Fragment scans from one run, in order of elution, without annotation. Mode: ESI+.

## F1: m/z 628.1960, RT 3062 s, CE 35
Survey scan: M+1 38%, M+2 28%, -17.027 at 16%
'223.1668' '67'; '355.1571' '49'; '371.2521' '81'; '374.3911' '52'; '375.2715' '100'; '393.1039' '46'; '444.9559' '61'; '592.6012' '62'; '609.4622' '72'; '610.2993' '57'

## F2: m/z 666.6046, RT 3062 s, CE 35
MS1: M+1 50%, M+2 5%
'575.2718' '41'; '585.4223' '67'; '602.8599' '53'; '603.5700' '55'; '617.3729' '54'; '620.7625' '50'; '621.4771' '43'; '634.7011' '55'; '648.2233' '59'; '649.2044' '100'

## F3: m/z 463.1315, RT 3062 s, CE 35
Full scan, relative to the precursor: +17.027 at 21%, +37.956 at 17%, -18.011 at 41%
'193.0060' '21'; '194.1837' '27'; '195.0316' '20'; '207.1298' '32'; '208.0208' '24'; '209.1060' '20'; '403.3791' '23'; '405.4313' '20'; '444.5283' '30'; '445.3663' '100'

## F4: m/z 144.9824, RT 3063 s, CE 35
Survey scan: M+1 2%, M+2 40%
'100.0773' '2'; '103.9289' '100'; '104.8866' '3'

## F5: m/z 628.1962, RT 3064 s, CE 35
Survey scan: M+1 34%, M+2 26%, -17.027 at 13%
'223.1830' '23'; '355.0790' '36'; '371.0695' '100'; '374.1923' '37'; '375.2539' '68'; '392.6866' '21'; '444.9423' '43'; '592.5751' '35'; '609.6763' '46'; '610.5322' '27'

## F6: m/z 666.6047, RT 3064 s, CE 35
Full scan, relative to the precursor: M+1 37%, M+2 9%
'311.3879' '29'; '566.1085' '21'; '585.2875' '44'; '589.3846' '22'; '610.5932' '20'; '621.2914' '41'; '625.5358' '42'; '635.3160' '31'; '648.3524' '100'; '649.2314' '34'

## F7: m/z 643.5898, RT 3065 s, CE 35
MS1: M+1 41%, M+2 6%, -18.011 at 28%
'355.3267' '44'; '356.1359' '50'; '371.2778' '70'; '371.8882' '58'; '445.9252' '32'; '541.0657' '34'; '562.3945' '52'; '597.1718' '60'; '625.1813' '100'; '626.2357' '32'

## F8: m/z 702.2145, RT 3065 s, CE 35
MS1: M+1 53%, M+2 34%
'281.0962' '34'; '341.1011' '24'; '355.0981' '38'; '370.9642' '65'; '429.1111' '100'; '444.9243' '95'; '665.8312' '43'; '666.6503' '75'; '683.0820' '23'; '683.7943' '59'

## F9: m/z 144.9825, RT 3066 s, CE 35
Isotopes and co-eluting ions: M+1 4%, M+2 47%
'103.9547' '100'; '104.9163' '2'

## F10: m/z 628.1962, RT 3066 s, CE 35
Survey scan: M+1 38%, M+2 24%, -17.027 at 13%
'223.1494' '37'; '355.2794' '50'; '371.0634' '100'; '374.3102' '54'; '375.2406' '91'; '392.6563' '21'; '445.0716' '58'; '564.4340' '23'; '593.0620' '32'; '610.0543' '74'

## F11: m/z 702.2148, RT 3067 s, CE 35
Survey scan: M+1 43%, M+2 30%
'223.0537' '18'; '281.1004' '14'; '341.1121' '17'; '355.2081' '45'; '370.8872' '47'; '429.0634' '83'; '444.9781' '100'; '666.4701' '79'; '683.2175' '29'; '683.9187' '23'

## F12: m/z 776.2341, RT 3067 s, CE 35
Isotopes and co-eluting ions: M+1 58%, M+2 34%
'281.1270' '74'; '296.9454' '27'; '354.9176' '29'; '370.9664' '52'; '428.9741' '29'; '445.0320' '39'; '502.9159' '100'; '739.5992' '47'; '740.5634' '78'; '759.5158' '43'

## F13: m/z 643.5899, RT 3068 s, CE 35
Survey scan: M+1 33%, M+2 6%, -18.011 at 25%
'296.8677' '43'; '356.2764' '51'; '371.1816' '86'; '372.1031' '80'; '445.9502' '58'; '594.0869' '44'; '597.9777' '40'; '607.4326' '46'; '625.3665' '100'; '626.3364' '52'

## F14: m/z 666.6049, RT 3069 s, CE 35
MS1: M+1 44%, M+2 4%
'428.9807' '18'; '609.3035' '9'; '624.7672' '7'; '625.4084' '100'; '631.2847' '11'; '642.3218' '13'; '642.9947' '16'; '647.4266' '21'; '648.3630' '13'; '649.3763' '14'

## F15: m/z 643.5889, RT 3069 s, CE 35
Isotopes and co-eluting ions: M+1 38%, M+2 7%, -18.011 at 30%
'223.0507' '41'; '356.0823' '40'; '371.1041' '52'; '372.0456' '38'; '445.9135' '40'; '593.8297' '27'; '597.6030' '20'; '598.3145' '31'; '608.3004' '38'; '625.4315' '100'

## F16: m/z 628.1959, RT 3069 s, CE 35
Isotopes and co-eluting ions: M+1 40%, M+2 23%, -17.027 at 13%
'207.0035' '26'; '223.0740' '44'; '355.2233' '32'; '371.1415' '67'; '374.2283' '42'; '375.3317' '100'; '391.9999' '35'; '444.8469' '38'; '592.5600' '65'; '609.5016' '45'

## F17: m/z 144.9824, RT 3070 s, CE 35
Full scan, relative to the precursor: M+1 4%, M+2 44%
'103.9211' '100'

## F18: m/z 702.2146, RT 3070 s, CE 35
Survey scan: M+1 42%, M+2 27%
'281.0074' '24'; '297.0038' '24'; '355.1285' '29'; '370.8484' '50'; '429.0231' '100'; '444.5167' '52'; '445.1218' '75'; '666.5095' '98'; '683.4155' '55'; '684.2463' '34'

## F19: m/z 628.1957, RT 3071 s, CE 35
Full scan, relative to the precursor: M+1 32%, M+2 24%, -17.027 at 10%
'207.0312' '18'; '223.1282' '43'; '355.0656' '22'; '370.9787' '100'; '373.1682' '25'; '374.2704' '41'; '444.8882' '40'; '592.7905' '33'; '609.3042' '26'; '610.2923' '21'

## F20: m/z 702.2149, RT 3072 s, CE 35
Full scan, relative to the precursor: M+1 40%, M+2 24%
'281.1308' '20'; '355.1279' '36'; '371.0547' '35'; '429.0341' '87'; '444.9409' '100'; '665.5722' '19'; '666.5400' '61'; '682.7625' '15'; '683.6097' '42'; '684.5138' '21'

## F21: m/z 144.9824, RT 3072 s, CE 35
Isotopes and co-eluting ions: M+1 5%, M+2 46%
'103.9730' '100'

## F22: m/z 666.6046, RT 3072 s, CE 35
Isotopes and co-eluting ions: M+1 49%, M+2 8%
'311.3607' '100'; '585.3729' '55'; '603.3888' '89'; '606.5244' '34'; '617.3971' '24'; '621.3940' '60'; '631.1683' '41'; '634.3871' '27'; '648.4444' '83'; '649.4089' '76'

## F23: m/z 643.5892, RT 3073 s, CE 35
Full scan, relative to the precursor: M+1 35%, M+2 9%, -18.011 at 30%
'354.9684' '28'; '355.9555' '28'; '371.3704' '46'; '371.9943' '29'; '445.0892' '34'; '597.0126' '33'; '607.4844' '36'; '608.3543' '28'; '624.9820' '21'; '625.6496' '100'

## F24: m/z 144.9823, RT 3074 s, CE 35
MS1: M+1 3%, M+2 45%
'99.9723' '2'; '103.9412' '100'; '105.0012' '3'

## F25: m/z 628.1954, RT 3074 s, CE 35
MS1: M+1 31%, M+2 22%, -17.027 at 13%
'223.1494' '38'; '355.1147' '55'; '370.9786' '87'; '374.2135' '45'; '375.2684' '100'; '393.0850' '39'; '444.8889' '67'; '592.2980' '36'; '592.9608' '52'; '609.4673' '64'

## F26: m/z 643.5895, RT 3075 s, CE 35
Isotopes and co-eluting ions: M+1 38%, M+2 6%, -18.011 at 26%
'355.1166' '39'; '359.4346' '33'; '370.8864' '98'; '372.0518' '35'; '446.0913' '56'; '471.3321' '38'; '580.2882' '71'; '597.3648' '50'; '598.0323' '49'; '625.2828' '100'

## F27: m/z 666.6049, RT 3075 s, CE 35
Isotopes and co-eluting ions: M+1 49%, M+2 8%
'311.3385' '40'; '533.6883' '23'; '585.5240' '35'; '603.3619' '100'; '606.3573' '46'; '607.4285' '23'; '610.1566' '25'; '631.1047' '42'; '648.4294' '74'; '649.5891' '31'

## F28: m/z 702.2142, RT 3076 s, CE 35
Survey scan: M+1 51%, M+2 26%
'281.2133' '17'; '297.0621' '19'; '355.1196' '27'; '371.0208' '46'; '428.9916' '78'; '445.0745' '100'; '502.8600' '15'; '665.4013' '22'; '666.5244' '64'; '683.5017' '41'

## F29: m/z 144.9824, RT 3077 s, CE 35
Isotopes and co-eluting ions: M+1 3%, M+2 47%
'103.8907' '100'; '105.0063' '3'

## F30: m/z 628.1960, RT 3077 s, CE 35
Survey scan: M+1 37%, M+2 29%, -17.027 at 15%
'223.1814' '27'; '355.1592' '40'; '371.0198' '100'; '374.2968' '42'; '375.2532' '68'; '392.9277' '36'; '444.9670' '51'; '565.2228' '24'; '592.6618' '56'; '609.4323' '35'

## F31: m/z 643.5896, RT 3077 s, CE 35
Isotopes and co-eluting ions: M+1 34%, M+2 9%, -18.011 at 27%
'355.1349' '36'; '370.9485' '100'; '371.8801' '63'; '445.4285' '70'; '580.2979' '34'; '597.2612' '38'; '598.1206' '54'; '607.9039' '51'; '624.7572' '47'; '625.4346' '87'

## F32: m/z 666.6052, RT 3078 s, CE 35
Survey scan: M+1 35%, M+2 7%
'554.1993' '27'; '585.0023' '27'; '592.4648' '30'; '603.3669' '84'; '610.6066' '26'; '613.2416' '28'; '621.4372' '42'; '647.7066' '34'; '648.6252' '100'; '649.4477' '35'

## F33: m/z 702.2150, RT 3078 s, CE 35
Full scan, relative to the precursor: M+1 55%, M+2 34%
'281.1235' '19'; '341.1188' '17'; '355.2623' '33'; '371.0052' '64'; '429.0472' '100'; '444.8721' '88'; '503.1191' '19'; '666.5009' '81'; '683.5232' '30'; '684.3388' '29'

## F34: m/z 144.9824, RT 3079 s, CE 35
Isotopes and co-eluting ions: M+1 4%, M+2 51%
'100.0316' '2'; '103.9025' '100'; '104.9249' '2'

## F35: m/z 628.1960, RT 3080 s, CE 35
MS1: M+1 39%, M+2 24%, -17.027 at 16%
'223.0871' '31'; '355.1873' '34'; '371.0175' '100'; '374.2946' '55'; '375.2938' '83'; '444.9904' '43'; '564.5234' '24'; '592.5959' '69'; '609.4061' '40'; '610.2908' '37'

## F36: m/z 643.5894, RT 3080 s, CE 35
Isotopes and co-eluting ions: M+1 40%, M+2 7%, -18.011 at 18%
'356.0474' '28'; '370.9474' '55'; '371.9002' '47'; '446.0296' '30'; '513.2216' '18'; '583.3029' '27'; '597.3953' '59'; '611.0144' '27'; '625.3189' '100'; '626.0963' '28'

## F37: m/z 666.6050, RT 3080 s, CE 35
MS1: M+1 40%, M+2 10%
'311.3097' '91'; '589.0937' '35'; '603.0157' '82'; '603.6273' '32'; '610.0782' '31'; '617.2332' '47'; '620.6263' '31'; '634.3932' '35'; '648.1879' '100'; '649.1529' '95'

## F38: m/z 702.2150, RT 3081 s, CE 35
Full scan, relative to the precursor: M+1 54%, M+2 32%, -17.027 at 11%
'281.1726' '29'; '355.1108' '22'; '370.9651' '40'; '428.9162' '100'; '444.9886' '65'; '666.1027' '78'; '666.9279' '31'; '683.0924' '20'; '684.1041' '46'; '685.3329' '19'

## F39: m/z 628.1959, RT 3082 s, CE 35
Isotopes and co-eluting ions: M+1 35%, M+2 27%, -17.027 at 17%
'223.1242' '36'; '355.1156' '32'; '371.0717' '63'; '374.2567' '40'; '375.2153' '100'; '376.1702' '26'; '393.0484' '34'; '444.8676' '25'; '592.8110' '38'; '610.0969' '37'

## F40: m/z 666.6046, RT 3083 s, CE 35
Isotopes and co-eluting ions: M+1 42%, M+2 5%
'311.3577' '26'; '575.1463' '27'; '585.0568' '36'; '603.2626' '100'; '606.1061' '28'; '609.2017' '26'; '621.0518' '50'; '631.2271' '44'; '648.5754' '50'; '649.2918' '39'

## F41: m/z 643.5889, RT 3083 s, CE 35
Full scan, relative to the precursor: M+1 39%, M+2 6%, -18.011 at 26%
'355.0657' '40'; '356.1688' '24'; '370.9827' '55'; '372.0530' '54'; '420.3378' '18'; '585.5607' '31'; '597.5895' '27'; '607.3801' '26'; '625.3403' '100'; '626.1428' '22'

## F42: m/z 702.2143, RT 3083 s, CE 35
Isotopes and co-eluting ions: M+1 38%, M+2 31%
'355.1368' '50'; '371.1010' '40'; '429.0061' '100'; '444.3417' '25'; '445.0317' '92'; '503.0248' '23'; '655.7311' '37'; '666.5045' '98'; '683.5032' '72'; '684.4892' '53'

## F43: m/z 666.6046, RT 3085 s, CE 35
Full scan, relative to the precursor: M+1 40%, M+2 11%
'311.2636' '45'; '324.4026' '20'; '585.2615' '34'; '603.0887' '51'; '616.6155' '19'; '617.3893' '43'; '621.3034' '41'; '630.5377' '20'; '648.2517' '100'; '649.2836' '53'

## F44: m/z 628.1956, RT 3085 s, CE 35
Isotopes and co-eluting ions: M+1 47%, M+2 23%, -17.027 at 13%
'207.1537' '28'; '355.1446' '42'; '370.9354' '100'; '374.3305' '46'; '375.2394' '81'; '393.0651' '38'; '445.1804' '28'; '592.4886' '53'; '609.1364' '32'; '609.8629' '35'

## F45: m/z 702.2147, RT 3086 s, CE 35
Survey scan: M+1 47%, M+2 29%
'297.1561' '16'; '355.1976' '36'; '371.0269' '56'; '429.0168' '87'; '445.0086' '100'; '503.0879' '16'; '641.4664' '18'; '666.4476' '100'; '683.8137' '39'; '684.5905' '17'

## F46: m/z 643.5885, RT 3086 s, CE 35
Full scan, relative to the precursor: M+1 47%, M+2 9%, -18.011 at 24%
'370.9042' '45'; '371.8853' '100'; '446.0023' '35'; '580.2999' '36'; '585.5018' '38'; '593.6475' '33'; '598.0747' '36'; '599.6206' '32'; '625.1252' '34'; '625.7291' '80'

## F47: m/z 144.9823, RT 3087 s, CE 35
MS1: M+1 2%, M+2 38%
'103.9065' '100'; '104.9916' '3'

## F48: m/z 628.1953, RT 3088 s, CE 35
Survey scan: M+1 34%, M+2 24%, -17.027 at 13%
'355.2270' '47'; '370.9186' '89'; '374.3230' '43'; '375.2070' '100'; '393.0759' '28'; '444.9889' '32'; '592.6829' '37'; '609.1930' '29'; '610.0299' '50'; '610.9137' '23'

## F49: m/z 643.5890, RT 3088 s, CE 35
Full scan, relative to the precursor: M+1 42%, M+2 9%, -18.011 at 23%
'355.2363' '38'; '356.1691' '26'; '371.1323' '100'; '372.1702' '35'; '446.0312' '30'; '583.2180' '40'; '585.3386' '28'; '599.4293' '28'; '625.0853' '74'; '625.8574' '65'

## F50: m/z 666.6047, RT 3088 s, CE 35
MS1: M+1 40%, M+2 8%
'503.9190' '16'; '585.1710' '21'; '603.2289' '79'; '606.4824' '16'; '610.5056' '18'; '621.0410' '33'; '625.5449' '20'; '630.7941' '50'; '648.2693' '100'; '649.0920' '42'

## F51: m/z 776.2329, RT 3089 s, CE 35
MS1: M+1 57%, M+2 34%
'281.0900' '87'; '355.1797' '46'; '370.9911' '28'; '429.0497' '68'; '444.9891' '25'; '502.8871' '100'; '739.6775' '62'; '740.6075' '91'; '758.4747' '29'; '759.2900' '56'

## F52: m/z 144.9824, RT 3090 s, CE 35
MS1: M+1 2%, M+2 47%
'100.0943' '4'; '103.9353' '100'; '104.9666' '3'

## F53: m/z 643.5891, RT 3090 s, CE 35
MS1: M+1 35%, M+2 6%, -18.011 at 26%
'371.0887' '37'; '372.1689' '29'; '445.1692' '24'; '446.1182' '37'; '562.0970' '26'; '593.6390' '37'; '596.9601' '28'; '608.4058' '31'; '625.4046' '100'; '626.3300' '44'

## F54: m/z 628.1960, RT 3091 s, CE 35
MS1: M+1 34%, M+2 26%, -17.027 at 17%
'223.1199' '30'; '355.0914' '50'; '371.0188' '100'; '374.3331' '43'; '375.3242' '81'; '444.9976' '44'; '564.2860' '34'; '592.2806' '46'; '609.5494' '39'; '610.3220' '42'

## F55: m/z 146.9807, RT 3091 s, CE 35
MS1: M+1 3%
'105.9935' '100'; '119.1585' '3'

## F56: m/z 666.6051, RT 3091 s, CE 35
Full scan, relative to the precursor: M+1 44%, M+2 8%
'536.5540' '14'; '571.3321' '17'; '603.2118' '62'; '620.4965' '20'; '625.4028' '24'; '630.3079' '17'; '631.3144' '18'; '645.9886' '16'; '648.1699' '100'; '649.1912' '28'

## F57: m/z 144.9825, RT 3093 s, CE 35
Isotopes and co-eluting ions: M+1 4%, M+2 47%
'103.9465' '100'; '104.9017' '3'

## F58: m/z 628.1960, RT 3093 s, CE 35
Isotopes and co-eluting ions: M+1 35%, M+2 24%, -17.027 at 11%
'223.0892' '35'; '355.1274' '54'; '371.0544' '100'; '373.4568' '31'; '374.3514' '65'; '375.3597' '100'; '392.0701' '40'; '444.8228' '41'; '592.5672' '32'; '610.0526' '48'

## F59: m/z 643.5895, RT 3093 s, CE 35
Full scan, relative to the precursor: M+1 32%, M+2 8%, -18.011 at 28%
'355.2234' '17'; '356.1725' '40'; '371.1844' '89'; '372.0995' '61'; '446.0312' '29'; '552.3627' '16'; '555.4295' '27'; '580.3492' '22'; '607.2886' '21'; '625.4521' '100'

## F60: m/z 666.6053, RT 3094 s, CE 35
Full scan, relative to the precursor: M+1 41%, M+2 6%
'311.3175' '76'; '574.9849' '33'; '603.1247' '100'; '606.3351' '33'; '610.1708' '45'; '620.4584' '29'; '621.2227' '41'; '630.8688' '55'; '648.3464' '76'; '649.0765' '58'

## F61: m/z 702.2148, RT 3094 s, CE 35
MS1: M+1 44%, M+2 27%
'281.0633' '18'; '296.9760' '27'; '355.1545' '24'; '371.0353' '36'; '428.9604' '100'; '431.0791' '19'; '444.8781' '83'; '666.3618' '52'; '683.1916' '29'; '684.2784' '28'

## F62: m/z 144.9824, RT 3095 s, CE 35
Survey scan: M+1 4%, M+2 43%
'99.9660' '2'; '103.8896' '100'

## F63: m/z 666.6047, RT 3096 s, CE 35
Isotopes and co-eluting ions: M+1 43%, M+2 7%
'311.2809' '30'; '585.3818' '55'; '589.3124' '37'; '603.4609' '51'; '610.3569' '24'; '617.1324' '30'; '620.4144' '30'; '621.2291' '52'; '648.4163' '100'; '649.3882' '38'

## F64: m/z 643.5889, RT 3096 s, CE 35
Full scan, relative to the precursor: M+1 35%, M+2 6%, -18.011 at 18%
'355.1094' '31'; '356.1066' '99'; '372.0034' '100'; '445.9451' '38'; '562.5056' '50'; '585.4378' '30'; '607.5961' '62'; '608.3745' '52'; '625.2640' '78'; '626.4721' '32'

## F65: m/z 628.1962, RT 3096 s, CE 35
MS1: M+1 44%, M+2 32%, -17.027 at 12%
'223.1348' '27'; '370.9689' '71'; '374.2120' '48'; '375.3057' '100'; '393.0961' '22'; '445.0212' '31'; '592.1450' '27'; '592.8881' '26'; '609.6309' '28'; '610.4317' '43'

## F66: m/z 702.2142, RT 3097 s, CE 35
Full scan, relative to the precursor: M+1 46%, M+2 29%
'267.1087' '27'; '281.0018' '23'; '355.0977' '39'; '371.0909' '82'; '428.9781' '77'; '444.9250' '78'; '503.1672' '16'; '666.5645' '100'; '683.4371' '64'; '684.3553' '25'

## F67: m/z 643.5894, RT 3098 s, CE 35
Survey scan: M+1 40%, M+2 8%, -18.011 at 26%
'327.2789' '14'; '355.0765' '20'; '370.9398' '33'; '371.9204' '12'; '444.9613' '13'; '578.9842' '22'; '607.2034' '32'; '623.5685' '13'; '624.5992' '36'; '625.4623' '100'

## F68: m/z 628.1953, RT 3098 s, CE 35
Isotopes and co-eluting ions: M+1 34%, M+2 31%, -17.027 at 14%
'223.1214' '39'; '355.0341' '27'; '370.9791' '100'; '374.2647' '41'; '375.3381' '97'; '444.8282' '30'; '564.6935' '28'; '592.6890' '40'; '609.3061' '30'; '610.2896' '44'

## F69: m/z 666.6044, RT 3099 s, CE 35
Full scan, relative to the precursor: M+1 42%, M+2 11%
'585.5913' '44'; '589.2407' '30'; '599.8264' '31'; '603.2697' '100'; '607.3198' '32'; '617.2979' '33'; '620.8731' '29'; '631.4593' '51'; '648.5150' '89'; '649.2997' '36'

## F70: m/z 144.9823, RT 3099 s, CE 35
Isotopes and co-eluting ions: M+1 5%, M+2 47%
'103.8911' '100'

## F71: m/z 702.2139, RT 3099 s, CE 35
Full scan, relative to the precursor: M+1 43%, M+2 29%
'281.2492' '15'; '355.1753' '22'; '371.0218' '48'; '428.9442' '88'; '445.0179' '100'; '641.5359' '16'; '666.8254' '55'; '683.5899' '36'; '684.5207' '44'; '685.3767' '23'

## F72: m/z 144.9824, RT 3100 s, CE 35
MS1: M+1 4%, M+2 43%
'103.8784' '100'; '105.0103' '3'

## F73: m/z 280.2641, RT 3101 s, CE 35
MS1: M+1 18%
'142.1326' '2'; '156.1369' '3'; '165.2036' '3'; '224.2408' '2'; '263.2129' '100'; '265.1503' '10'

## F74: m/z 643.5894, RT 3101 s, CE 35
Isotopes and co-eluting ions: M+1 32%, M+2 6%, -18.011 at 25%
'223.1971' '34'; '354.9684' '49'; '371.0854' '30'; '371.8834' '100'; '445.9622' '83'; '579.8708' '44'; '593.7402' '58'; '599.3238' '32'; '608.3521' '54'; '625.4943' '90'

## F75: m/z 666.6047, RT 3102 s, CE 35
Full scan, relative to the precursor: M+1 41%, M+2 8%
'449.1308' '33'; '577.4927' '45'; '585.3109' '100'; '603.1573' '63'; '617.5315' '37'; '620.9124' '46'; '631.4973' '36'; '635.4067' '39'; '648.1715' '67'; '649.1705' '76'

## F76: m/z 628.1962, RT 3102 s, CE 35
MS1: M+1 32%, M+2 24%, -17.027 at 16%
'222.9970' '24'; '355.1402' '32'; '370.9404' '82'; '374.2322' '49'; '375.2515' '100'; '391.8347' '27'; '392.8790' '37'; '444.8643' '43'; '592.6848' '24'; '610.1356' '42'

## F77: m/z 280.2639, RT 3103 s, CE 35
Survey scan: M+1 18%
'149.1541' '4'; '163.1179' '4'; '165.0429' '5'; '179.1062' '4'; '184.1249' '5'; '245.2635' '51'; '246.2667' '10'; '263.1750' '100'; '264.2613' '16'; '265.1433' '5'

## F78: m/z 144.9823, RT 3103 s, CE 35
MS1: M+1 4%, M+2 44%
'103.9208' '100'

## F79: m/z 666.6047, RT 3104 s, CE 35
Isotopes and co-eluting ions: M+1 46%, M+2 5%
'311.3364' '23'; '602.9016' '25'; '603.5872' '31'; '612.6168' '21'; '621.2552' '42'; '625.5945' '23'; '630.3264' '39'; '635.4243' '27'; '648.4849' '100'; '649.2953' '45'

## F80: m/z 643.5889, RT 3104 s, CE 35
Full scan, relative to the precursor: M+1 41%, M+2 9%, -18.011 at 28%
'355.1570' '24'; '371.2135' '53'; '372.0795' '36'; '428.7829' '19'; '580.4015' '32'; '593.5575' '20'; '597.0195' '19'; '598.1461' '25'; '608.2668' '37'; '625.4452' '100'

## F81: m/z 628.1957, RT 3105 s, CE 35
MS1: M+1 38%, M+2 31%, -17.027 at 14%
'355.0356' '34'; '370.9901' '100'; '374.3209' '56'; '375.2648' '94'; '392.9756' '58'; '444.8801' '47'; '592.5972' '58'; '609.3347' '55'; '610.2877' '40'; '611.0218' '27'

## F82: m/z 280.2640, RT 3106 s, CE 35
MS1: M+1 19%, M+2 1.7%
'135.1051' '3'; '142.1341' '4'; '149.1121' '4'; '156.1465' '3'; '165.1263' '6'; '198.2449' '3'; '245.2722' '55'; '246.2625' '9'; '263.1790' '100'; '264.3153' '19'

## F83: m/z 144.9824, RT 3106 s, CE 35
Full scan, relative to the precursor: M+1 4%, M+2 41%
'103.8734' '100'

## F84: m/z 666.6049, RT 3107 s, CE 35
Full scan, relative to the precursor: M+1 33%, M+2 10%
'311.3260' '31'; '585.4117' '32'; '603.5176' '100'; '605.7534' '16'; '608.2172' '15'; '610.1268' '27'; '617.3369' '30'; '621.2833' '41'; '648.4346' '93'; '649.3541' '50'

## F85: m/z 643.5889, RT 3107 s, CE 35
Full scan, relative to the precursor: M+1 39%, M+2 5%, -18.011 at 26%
'355.1882' '18'; '356.2017' '15'; '371.0761' '29'; '372.0303' '27'; '513.2367' '20'; '562.2895' '31'; '597.3718' '18'; '607.2848' '22'; '625.2831' '100'; '626.1268' '40'

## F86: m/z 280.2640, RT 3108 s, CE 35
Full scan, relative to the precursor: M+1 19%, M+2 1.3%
'149.1345' '5'; '151.1489' '3'; '179.1291' '3'; '184.2285' '4'; '189.2256' '3'; '210.2028' '2'; '245.2643' '53'; '246.2873' '8'; '263.1973' '100'; '264.2356' '16'

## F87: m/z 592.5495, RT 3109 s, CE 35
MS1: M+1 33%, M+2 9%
'330.3131' '9'; '574.5878' '100'; '575.6111' '21'

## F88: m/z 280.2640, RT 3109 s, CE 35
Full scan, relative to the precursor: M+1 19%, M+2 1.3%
'134.0625' '4'; '166.0716' '4'; '170.1429' '3'; '185.2237' '3'; '205.2568' '3'; '246.2425' '54'; '263.2008' '16'; '264.2906' '100'; '265.1594' '14'; '266.1187' '5'

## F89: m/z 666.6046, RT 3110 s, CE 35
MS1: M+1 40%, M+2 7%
'311.3053' '43'; '554.3963' '26'; '585.2834' '37'; '603.4045' '81'; '606.9483' '30'; '617.2251' '33'; '620.5020' '33'; '621.3857' '42'; '648.3561' '67'; '649.2131' '100'

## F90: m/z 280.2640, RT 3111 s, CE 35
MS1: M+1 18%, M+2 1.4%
'149.1476' '4'; '156.1475' '4'; '170.1645' '4'; '184.1881' '4'; '210.2497' '4'; '221.1790' '3'; '245.2167' '55'; '263.2890' '100'; '264.2461' '18'; '265.0816' '5'

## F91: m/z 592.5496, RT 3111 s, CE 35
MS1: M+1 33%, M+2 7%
'330.2684' '10'; '574.5860' '100'; '575.6339' '18'

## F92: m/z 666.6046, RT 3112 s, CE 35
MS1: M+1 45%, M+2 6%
'311.3804' '24'; '564.6916' '21'; '603.4669' '51'; '609.5464' '26'; '617.4035' '21'; '621.1206' '28'; '631.1633' '32'; '635.4247' '21'; '648.4028' '100'; '649.4442' '34'

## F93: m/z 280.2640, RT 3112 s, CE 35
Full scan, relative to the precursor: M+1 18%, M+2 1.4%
'134.1000' '6'; '190.2416' '2'; '211.2053' '3'; '239.2817' '3'; '245.3098' '7'; '249.1381' '3'; '263.3028' '28'; '264.2312' '100'; '265.1278' '38'; '266.1624' '8'

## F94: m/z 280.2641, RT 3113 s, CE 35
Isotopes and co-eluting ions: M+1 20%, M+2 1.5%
'123.1213' '3'; '149.1623' '5'; '165.1497' '4'; '179.1303' '4'; '184.2222' '4'; '245.2185' '51'; '246.2648' '8'; '263.2017' '100'; '264.2631' '15'; '265.0897' '6'

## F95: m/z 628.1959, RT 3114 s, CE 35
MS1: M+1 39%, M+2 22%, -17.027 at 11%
'223.1339' '33'; '355.1294' '46'; '370.9970' '87'; '374.1794' '61'; '375.2354' '100'; '393.0794' '37'; '444.9664' '42'; '591.5383' '31'; '592.5176' '46'; '609.3731' '50'

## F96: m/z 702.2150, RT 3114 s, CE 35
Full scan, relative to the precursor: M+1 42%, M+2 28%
'296.9920' '36'; '341.1347' '21'; '355.1771' '35'; '370.9046' '65'; '429.0151' '95'; '444.9359' '89'; '665.3045' '23'; '666.3478' '100'; '683.4455' '76'; '684.6022' '28'

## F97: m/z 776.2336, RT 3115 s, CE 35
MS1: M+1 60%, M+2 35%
'281.2141' '62'; '355.0513' '38'; '370.9971' '37'; '429.0390' '34'; '444.9445' '41'; '502.9065' '84'; '717.3003' '26'; '740.5134' '100'; '757.4410' '36'; '759.5670' '50'

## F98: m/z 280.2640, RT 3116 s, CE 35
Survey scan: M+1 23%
'149.1447' '6'; '165.2072' '5'; '167.1916' '4'; '221.1715' '4'; '245.2007' '48'; '246.3123' '8'; '261.2120' '4'; '263.2314' '100'; '264.2465' '14'; '265.0738' '11'

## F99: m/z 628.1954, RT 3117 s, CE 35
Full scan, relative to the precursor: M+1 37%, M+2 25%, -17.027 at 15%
'223.1583' '29'; '355.1810' '41'; '371.0358' '100'; '374.2589' '54'; '375.2990' '96'; '392.7155' '43'; '445.0433' '32'; '592.7680' '33'; '609.3557' '28'; '611.1982' '26'

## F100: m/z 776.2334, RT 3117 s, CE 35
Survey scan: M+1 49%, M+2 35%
'267.2007' '24'; '281.0356' '67'; '428.8643' '67'; '445.1087' '46'; '503.0834' '71'; '518.8405' '29'; '740.4932' '100'; '757.6055' '50'; '758.6043' '26'; '759.4930' '51'

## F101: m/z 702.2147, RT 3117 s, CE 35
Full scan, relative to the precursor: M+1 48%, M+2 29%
'223.1220' '18'; '355.1578' '27'; '370.9673' '28'; '428.9741' '100'; '444.9963' '98'; '665.8437' '56'; '666.7503' '86'; '683.0455' '27'; '683.9514' '35'; '684.7564' '19'

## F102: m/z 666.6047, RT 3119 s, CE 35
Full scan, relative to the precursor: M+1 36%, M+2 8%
'429.0745' '15'; '603.4189' '8'; '609.3360' '11'; '625.3779' '100'; '631.4020' '10'; '642.6751' '18'; '643.2897' '6'; '647.3747' '25'; '648.3788' '15'; '649.3632' '15'

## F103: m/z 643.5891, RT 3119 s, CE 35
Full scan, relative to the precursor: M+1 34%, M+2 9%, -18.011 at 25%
'370.8926' '84'; '371.9975' '92'; '395.4589' '18'; '401.8461' '31'; '445.9129' '33'; '457.6840' '20'; '580.3096' '29'; '593.9397' '35'; '597.1926' '23'; '625.4678' '100'

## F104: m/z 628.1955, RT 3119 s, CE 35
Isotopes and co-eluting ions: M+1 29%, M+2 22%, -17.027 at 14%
'223.1602' '30'; '354.9709' '38'; '370.8668' '87'; '374.3139' '94'; '375.1899' '100'; '392.9313' '30'; '445.0193' '36'; '592.4844' '42'; '609.1849' '38'; '609.8619' '44'

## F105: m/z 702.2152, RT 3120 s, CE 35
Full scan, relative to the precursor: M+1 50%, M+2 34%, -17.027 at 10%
'281.1494' '13'; '297.0678' '18'; '341.1492' '13'; '355.0557' '26'; '370.8875' '51'; '428.9672' '100'; '445.0311' '58'; '656.4730' '14'; '666.3461' '49'; '683.5679' '69'

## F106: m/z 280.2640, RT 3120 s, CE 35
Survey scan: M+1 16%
'135.1399' '3'; '149.1080' '3'; '170.1010' '3'; '175.1107' '3'; '221.1811' '3'; '245.2900' '43'; '248.9639' '6'; '262.2373' '6'; '263.2405' '100'; '265.0433' '46'

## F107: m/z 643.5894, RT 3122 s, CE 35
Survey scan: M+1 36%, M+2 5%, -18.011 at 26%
'356.0654' '34'; '370.8311' '39'; '372.1113' '37'; '400.8475' '36'; '457.4919' '41'; '583.1681' '34'; '585.5130' '37'; '607.2684' '38'; '625.4157' '100'; '626.2900' '32'

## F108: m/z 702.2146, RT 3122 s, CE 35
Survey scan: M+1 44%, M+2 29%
'340.9739' '19'; '355.0865' '37'; '370.8798' '55'; '429.0166' '100'; '444.8756' '62'; '665.7249' '25'; '666.6933' '46'; '682.9930' '16'; '683.6865' '44'; '684.5795' '12'

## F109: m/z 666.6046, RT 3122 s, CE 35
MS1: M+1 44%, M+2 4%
'311.3652' '52'; '562.2410' '23'; '592.4985' '31'; '603.3161' '41'; '617.3922' '41'; '620.8141' '49'; '621.5622' '25'; '635.4170' '22'; '648.5369' '100'; '649.4708' '44'

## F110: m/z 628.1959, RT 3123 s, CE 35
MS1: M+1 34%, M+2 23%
'223.0491' '28'; '371.0569' '92'; '374.2584' '41'; '375.2566' '100'; '392.9524' '55'; '445.0067' '32'; '564.3664' '25'; '582.8410' '26'; '592.8194' '24'; '609.1181' '38'

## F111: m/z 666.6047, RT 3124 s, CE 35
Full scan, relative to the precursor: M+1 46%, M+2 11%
'576.5621' '20'; '603.3604' '100'; '620.3150' '42'; '621.3624' '29'; '625.3266' '30'; '630.9236' '16'; '632.4352' '23'; '635.2138' '17'; '648.5687' '73'; '649.3948' '56'

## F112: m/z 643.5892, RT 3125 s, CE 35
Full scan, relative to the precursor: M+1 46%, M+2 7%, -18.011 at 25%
'356.3000' '12'; '370.8889' '20'; '371.8812' '59'; '445.9052' '15'; '579.8832' '21'; '583.3165' '17'; '585.5490' '12'; '597.4484' '27'; '599.5116' '11'; '625.5214' '100'

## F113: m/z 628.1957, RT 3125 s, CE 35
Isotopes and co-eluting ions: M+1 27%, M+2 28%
'223.0430' '21'; '370.9710' '74'; '373.3008' '25'; '374.3102' '55'; '375.3303' '100'; '392.9734' '24'; '444.7620' '27'; '592.8070' '21'; '609.3696' '23'; '610.2620' '35'

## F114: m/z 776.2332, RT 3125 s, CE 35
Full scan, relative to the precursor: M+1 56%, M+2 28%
'281.1437' '65'; '341.0350' '30'; '355.1048' '47'; '370.9904' '53'; '429.0280' '42'; '444.9711' '48'; '502.8588' '73'; '740.0065' '33'; '740.6950' '100'; '759.0543' '83'

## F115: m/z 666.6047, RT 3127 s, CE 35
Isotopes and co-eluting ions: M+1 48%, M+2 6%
'429.0739' '15'; '609.4254' '12'; '620.5787' '10'; '624.9197' '25'; '625.5443' '100'; '642.6708' '36'; '643.5286' '10'; '647.3450' '34'; '648.3874' '11'; '649.3842' '22'

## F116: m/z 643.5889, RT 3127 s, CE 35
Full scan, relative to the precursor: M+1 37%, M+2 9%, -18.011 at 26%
'371.1285' '37'; '371.9343' '53'; '429.8753' '52'; '445.9788' '27'; '555.2839' '21'; '562.2571' '38'; '597.4396' '47'; '608.4039' '34'; '625.1854' '100'; '626.1012' '51'

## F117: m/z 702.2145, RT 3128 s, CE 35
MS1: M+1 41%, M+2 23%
'281.2996' '16'; '341.1145' '18'; '355.0160' '32'; '370.9677' '32'; '429.0844' '100'; '444.9135' '70'; '665.7934' '30'; '666.6674' '72'; '683.5256' '54'; '684.7020' '35'

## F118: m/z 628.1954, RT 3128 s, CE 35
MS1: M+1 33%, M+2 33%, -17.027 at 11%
'223.1109' '45'; '355.2853' '44'; '371.2176' '57'; '375.3790' '100'; '392.8031' '31'; '444.9175' '39'; '582.5582' '38'; '592.2477' '36'; '609.4525' '60'; '610.4283' '46'

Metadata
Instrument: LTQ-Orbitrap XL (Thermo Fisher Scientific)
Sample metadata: a blank or control run
Title: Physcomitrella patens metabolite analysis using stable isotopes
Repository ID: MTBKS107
